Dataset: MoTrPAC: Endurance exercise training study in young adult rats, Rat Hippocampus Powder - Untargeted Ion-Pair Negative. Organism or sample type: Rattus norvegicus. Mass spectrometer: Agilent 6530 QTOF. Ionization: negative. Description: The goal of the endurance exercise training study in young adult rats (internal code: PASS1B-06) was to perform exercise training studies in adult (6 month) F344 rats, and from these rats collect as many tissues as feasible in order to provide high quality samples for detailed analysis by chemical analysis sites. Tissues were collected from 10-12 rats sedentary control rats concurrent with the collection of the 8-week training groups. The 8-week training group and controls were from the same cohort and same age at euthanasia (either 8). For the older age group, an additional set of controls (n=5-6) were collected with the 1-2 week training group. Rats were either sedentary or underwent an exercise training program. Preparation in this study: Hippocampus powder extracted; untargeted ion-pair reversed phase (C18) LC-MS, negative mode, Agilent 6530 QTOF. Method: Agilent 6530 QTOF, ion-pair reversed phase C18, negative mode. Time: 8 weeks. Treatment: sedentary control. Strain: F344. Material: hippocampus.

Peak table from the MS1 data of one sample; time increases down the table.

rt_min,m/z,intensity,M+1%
14.01,1194.052,1.2e3,-
14.01,740.037,1.2e3,-
14.01,401.336,1.1e3,-
14.03,1143.036,1.3e3,-
14.03,1053.044,1.2e3,-
14.03,870.060,1.0e3,-
14.03,474.979,1.0e3,-
14.04,656.831,3.5e3,-
14.04,1141.046,2.2e3,-
14.04,387.026,1.4e3,-
14.04,985.007,1.3e3,-
14.04,1033.053,1.1e3,-
14.04,1009.043,1.1e3,-
14.06,1109.055,1.9e3,-
14.06,1067.050,1.7e3,-
14.06,1151.045,1.6e3,-
14.06,937.032,1.0e3,-
14.06,961.047,1.0e3,-
14.08,979.045,1.1e3,-
14.08,919.026,1.1e3,-
14.08,512.308,1.1e3,-
14.08,1036.052,1.1e3,-
14.08,794.029,1.0e3,-
14.08,1016.058,1.0e3,-
14.09,1179.069,2.0e3,-
14.09,1171.054,1.7e3,-
14.09,1077.051,1.5e3,-
14.09,1095.059,1.3e3,-
14.09,1076.067,1.3e3,-
14.09,1025.041,1.3e3,-
14.09,1019.053,1.2e3,-
14.09,1082.055,1.2e3,-
14.09,884.047,1.0e3,-
14.09,1132.076,1.0e3,-
14.09,959.036,1.0e3,-
14.09,1012.065,1.0e3,-
14.11,911.764,4.5e3,-
14.11,389.309,3.4e3,-
14.11,1195.060,2.0e3,-
14.11,1161.056,1.7e3,-
14.11,1119.057,1.7e3,-
14.11,1101.062,1.6e3,-
14.11,1091.046,1.6e3,-
14.11,1151.064,1.6e3,-
14.11,1108.078,1.4e3,-
14.11,1104.071,1.3e3,-
14.11,992.059,1.3e3,-
14.11,869.062,1.0e3,-
14.13,1101.045,1.9e3,-
14.13,1041.037,1.8e3,-
14.13,1111.039,1.7e3,-
14.13,1083.055,1.5e3,-
14.13,1027.049,1.4e3,77
14.13,1005.032,1.3e3,-
14.13,996.057,1.1e3,-
14.13,485.280,1.1e3,-
14.13,1002.054,1.0e3,-
14.13,892.047,1.0e3,-
14.14,1175.052,2.1e3,-
14.14,1191.057,2.0e3,-
14.14,1125.054,1.9e3,-
14.14,1155.053,1.9e3,-
14.14,1149.059,1.8e3,-
14.14,1055.052,1.7e3,-
14.14,1115.054,1.7e3,-
14.14,1093.050,1.6e3,-
14.14,1043.051,1.4e3,-
14.14,995.041,1.2e3,-
14.14,967.036,1.1e3,-
14.14,141.017,1.1e3,-
14.14,933.028,1.1e3,-
14.14,570.329,1.0e3,-
14.16,953.045,2.4e3,60
14.16,1135.055,1.9e3,-
14.16,1039.039,1.8e3,-
14.16,1173.061,1.8e3,-
14.16,1192.080,1.7e3,-
14.16,1051.036,1.5e3,-
14.16,1085.050,1.5e3,-
14.16,542.318,1.2e3,-
14.16,912.034,1.1e3,-
14.16,1064.045,1.1e3,-
14.16,469.287,1.0e3,-
14.18,969.037,1.1e3,-
14.19,826.786,4.2e3,-
14.19,472.259,2.3e3,-
14.19,1157.052,2.2e3,65
14.19,1143.055,2.0e3,-
14.19,1163.054,2.0e3,-
14.19,1193.063,1.8e3,-
14.19,1113.053,1.7e3,99
14.19,1032.065,1.7e3,-
14.19,1124.056,1.7e3,-
14.19,1098.057,1.7e3,-
14.19,1035.044,1.6e3,-
14.19,1015.035,1.6e3,-
14.19,1072.057,1.6e3,-
14.19,1080.055,1.6e3,-
14.19,1121.051,1.6e3,-
14.19,1010.040,1.5e3,87
14.19,1044.055,1.3e3,90
14.19,978.050,1.2e3,-
14.19,1034.057,1.2e3,-
14.19,966.039,1.1e3,-
14.21,741.809,4.4e3,-
14.21,467.287,3.4e3,-
14.21,1119.035,2.2e3,-
14.21,1181.054,2.0e3,-
14.21,1105.045,1.9e3,-
14.21,1162.066,1.9e3,-
14.21,1050.057,1.8e3,-
14.21,1153.053,1.8e3,106
14.21,1095.048,1.7e3,-
14.21,1062.056,1.7e3,-
14.21,1089.044,1.7e3,-
14.21,1190.064,1.6e3,-
14.21,1160.066,1.6e3,-
14.21,1069.046,1.6e3,87
14.21,1107.052,1.4e3,-
14.21,968.055,1.2e3,-
14.21,481.302,1.1e3,-
14.23,1166.695,4.2e3,-
14.23,1081.718,4.1e3,-
14.23,572.311,2.9e3,-
14.23,1183.059,2.0e3,81
14.23,1167.049,2.0e3,-
14.23,1169.053,1.9e3,-
14.23,1087.049,1.9e3,-
14.23,1171.056,1.8e3,-
14.23,1081.039,1.8e3,-
14.23,1048.055,1.6e3,-
14.23,1152.064,1.6e3,-
14.23,1057.042,1.6e3,-
14.23,1061.043,1.6e3,-
14.23,1003.037,1.5e3,92
14.23,1073.045,1.5e3,-
14.23,1082.057,1.5e3,-
14.23,1012.052,1.5e3,-
14.23,1009.037,1.4e3,-
14.23,1097.047,1.4e3,-
14.23,992.043,1.2e3,96
14.23,1019.038,1.0e3,-
14.23,956.043,1.0e3,-
14.23,975.043,1.0e3,-
14.24,739.395,2.7e3,-
14.24,717.414,2.1e3,-
14.24,1111.057,2.1e3,87
14.24,544.280,2.1e3,47
14.24,1179.053,2.0e3,-
14.24,1147.053,1.9e3,92
14.24,1131.053,1.9e3,-
14.24,1170.073,1.8e3,-
14.24,1065.036,1.8e3,-
14.24,1188.072,1.8e3,-
14.24,1102.062,1.8e3,-
14.24,1024.043,1.7e3,-
14.24,1079.045,1.7e3,-
14.24,1103.046,1.6e3,-
14.24,1140.063,1.6e3,-
14.24,1120.060,1.6e3,-
14.24,1142.054,1.6e3,-
14.24,1176.063,1.6e3,111
14.24,1164.061,1.5e3,113
14.24,1046.059,1.5e3,-
14.24,1013.036,1.5e3,72
14.24,1063.045,1.5e3,-
14.24,1033.036,1.4e3,-
14.24,1037.035,1.4e3,-
14.24,999.038,1.4e3,81
14.24,958.037,1.3e3,-
14.24,1180.075,1.3e3,-
14.24,546.262,1.2e3,-
14.24,1031.041,1.1e3,-
14.24,977.036,1.0e3,-
14.24,390.312,1.0e3,-
14.24,970.048,1.0e3,-
14.26,471.264,4.3e3,-
14.26,1127.053,2.4e3,74
14.26,1038.026,2.1e3,-
14.26,1196.069,2.1e3,-
14.26,1117.047,1.9e3,-
14.26,868.061,1.8e3,-
14.26,1084.053,1.8e3,-
14.26,1146.066,1.8e3,-
14.26,1071.042,1.8e3,-
14.26,1156.074,1.7e3,-
14.26,1074.055,1.7e3,-
14.26,1138.055,1.7e3,-
14.26,496.312,1.7e3,-
14.26,1032.051,1.6e3,-
14.26,1060.044,1.4e3,-
14.26,1052.058,1.4e3,-
14.26,1198.064,1.4e3,-
14.26,1100.059,1.3e3,-
14.26,960.046,1.3e3,-
14.26,997.032,1.2e3,-
14.26,948.050,1.2e3,-
14.26,518.271,1.1e3,-
14.26,950.050,1.0e3,-
14.28,494.279,2.4e3,-
14.28,1007.047,1.3e3,87
14.28,963.016,1.2e3,-
14.29,1075.014,1.5e3,-
14.29,968.027,1.2e3,-
14.29,956.019,1.1e3,-
14.31,911.737,3.8e3,-
14.31,1166.662,3.2e3,-
14.31,130.943,2.7e3,-
14.31,1197.010,2.0e3,-
14.31,391.277,2.0e3,-
14.31,1159.012,2.0e3,-
14.31,434.275,1.9e3,-
14.31,1153.012,1.8e3,-
14.31,1185.022,1.8e3,-
14.31,1145.011,1.8e3,-
14.31,1042.019,1.7e3,-
14.31,1055.010,1.6e3,-
14.31,1103.016,1.5e3,-
14.31,112.984,1.5e3,-
14.31,1039.007,1.5e3,-
14.31,979.024,1.4e3,-
14.31,589.340,1.3e3,-
14.31,526.346,1.3e3,-
14.31,407.254,1.2e3,-
14.31,1045.012,1.2e3,-
14.31,957.004,1.1e3,-
14.31,940.033,1.0e3,-
14.33,1176.023,2.2e3,-
14.33,1100.025,2.0e3,-
14.33,1173.014,2.0e3,-
14.33,1130.026,2.0e3,-
14.33,1190.031,1.7e3,95
14.33,1139.010,1.6e3,-
14.33,1175.009,1.6e3,-
14.33,1085.034,1.6e3,-
14.33,1101.013,1.6e3,-
14.33,1133.016,1.5e3,-
14.33,1015.007,1.2e3,-
14.33,989.001,1.2e3,-
14.33,1124.168,1.1e3,-
14.33,969.017,1.1e3,-
14.33,906.001,1.0e3,-
14.34,1066.046,1.9e3,-
14.34,1137.043,1.6e3,-
14.34,1125.010,1.5e3,-
14.34,498.294,1.5e3,-
14.34,1021.019,1.3e3,-
14.34,951.014,1.1e3,-
14.34,919.013,1.0e3,-
14.36,1038.002,2.2e3,-
14.36,1088.023,2.0e3,-
14.36,1048.021,2.0e3,-
14.36,1186.028,2.0e3,-
14.36,1168.028,1.9e3,-
14.36,1082.013,1.8e3,-
14.36,1151.023,1.7e3,-
14.36,1181.022,1.7e3,-
14.36,316.912,1.6e3,-
14.36,1087.018,1.5e3,-
14.36,993.010,1.5e3,-
14.36,975.001,1.2e3,-
14.36,556.268,1.2e3,-
14.36,491.305,1.1e3,-
14.38,1044.045,1.8e3,-
14.38,1195.031,1.5e3,-
14.39,1059.001,1.9e3,-
14.39,1161.009,1.8e3,-
14.39,1054.021,1.8e3,-
14.39,1004.014,1.7e3,-
14.39,1036.018,1.7e3,-
14.39,1010.013,1.6e3,-
14.39,1067.006,1.6e3,96
14.39,1119.006,1.6e3,-
14.39,1193.006,1.5e3,-
14.39,1002.021,1.4e3,-
14.39,1141.008,1.2e3,-
14.39,605.040,1.2e3,-
14.39,961.002,1.2e3,-
14.39,960.010,1.2e3,-
14.39,774.990,1.1e3,-
14.39,944.032,1.1e3,-
14.39,690.016,1.1e3,-
14.39,100.933,1.0e3,-
14.39,973.025,1.0e3,-
14.41,980.993,3.9e3,-
14.41,544.266,2.6e3,-
14.41,379.146,2.4e3,-
14.41,1174.024,2.0e3,-
14.41,1074.014,1.9e3,-
14.41,1192.032,1.9e3,-
14.41,1110.021,1.8e3,-
14.41,1150.038,1.8e3,-
14.41,1118.025,1.8e3,-
14.41,1131.009,1.8e3,100
14.41,1160.032,1.8e3,-
14.41,1136.038,1.7e3,-
14.41,1155.010,1.7e3,101
14.41,1187.013,1.7e3,-
14.41,958.002,1.6e3,-
14.41,988.001,1.6e3,-
14.41,512.294,1.6e3,-
14.41,1002.006,1.4e3,-
14.41,954.013,1.4e3,-
14.41,970.998,1.4e3,76
14.41,1033.007,1.2e3,-
14.41,1012.998,1.2e3,-
14.41,859.987,1.2e3,-
14.41,928.004,1.0e3,-
14.41,893.997,1.0e3,-
14.41,925.996,1.0e3,-
14.43,722.020,4.3e3,37
14.43,806.994,4.2e3,26
14.43,976.956,3.1e3,-
14.43,496.300,2.7e3,-
14.43,1178.024,1.9e3,-
14.43,1056.021,1.8e3,-
14.43,617.281,1.8e3,-
14.43,1140.022,1.8e3,-
14.43,1107.013,1.7e3,-
14.43,1014.009,1.7e3,-
14.43,1188.037,1.7e3,-
14.43,1026.017,1.6e3,-
14.43,1117.017,1.5e3,-
14.43,1089.008,1.5e3,-
14.43,962.015,1.4e3,-
14.43,1018.015,1.4e3,-
14.43,934.009,1.4e3,-
14.43,143.988,1.4e3,-
14.43,1097.018,1.4e3,-
14.43,1019.001,1.4e3,-
14.43,872.208,1.4e3,-
14.43,648.321,1.3e3,-
14.43,1121.012,1.1e3,-
14.43,727.570,1.0e3,-
14.43,1021.002,1.0e3,-
14.44,1146.896,3.1e3,-
14.44,1061.922,2.8e3,-
14.44,801.962,2.3e3,-
14.44,468.272,2.1e3,-
14.44,787.229,2.1e3,-
14.44,1112.020,2.0e3,-
14.44,1114.021,1.9e3,-
14.44,1154.023,1.8e3,-
14.44,810.577,1.5e3,-
14.44,1049.003,1.5e3,-
14.44,1093.013,1.4e3,-
14.44,1012.009,1.4e3,-
14.44,970.009,1.3e3,-
14.44,464.122,1.2e3,-
14.44,868.029,1.2e3,57
14.44,1094.996,1.2e3,-
14.44,888.993,1.1e3,-
14.44,546.253,1.1e3,-
14.44,1127.114,1.1e3,-
14.46,891.974,4.1e3,37
14.46,572.296,4.0e3,56
14.46,503.369,3.3e3,-
14.46,475.304,2.5e3,-
14.46,1126.020,2.3e3,-
14.46,1188.020,2.0e3,-
14.46,1098.024,1.9e3,-
14.46,1198.024,1.9e3,-
14.46,1070.015,1.8e3,74
14.46,1166.019,1.8e3,-
14.46,1184.024,1.8e3,-
14.46,1024.019,1.7e3,-
14.46,957.180,1.6e3,-
14.46,1170.028,1.6e3,-
14.46,1084.015,1.6e3,-
14.46,1008.007,1.6e3,-
14.46,586.313,1.5e3,-
14.46,976.007,1.4e3,-
14.46,390.300,1.4e3,-
14.46,412.309,1.4e3,-
14.46,1032.025,1.3e3,-
14.46,857.995,1.3e3,-
14.46,920.003,1.2e3,-
14.46,485.267,1.2e3,-
14.46,952.002,1.1e3,-
14.46,939.006,1.0e3,-
14.46,963.000,1.0e3,-
14.48,1152.023,1.8e3,-
14.48,1138.027,1.7e3,-
14.48,1052.026,1.7e3,-
14.48,1092.025,1.6e3,-
14.48,1000.023,1.4e3,-
14.48,481.289,1.3e3,-
14.48,553.990,1.3e3,-
14.48,1147.017,1.3e3,-
14.48,1007.004,1.2e3,-
14.48,965.002,1.1e3,-
14.49,1044.007,2.0e3,-
14.49,1180.017,1.8e3,-
14.49,1096.019,1.7e3,-
14.49,471.991,1.5e3,-
14.51,1164.032,1.8e3,-
14.51,498.286,1.6e3,-
14.51,576.365,1.4e3,-
14.51,115.917,1.2e3,-
14.51,1057.024,1.1e3,-
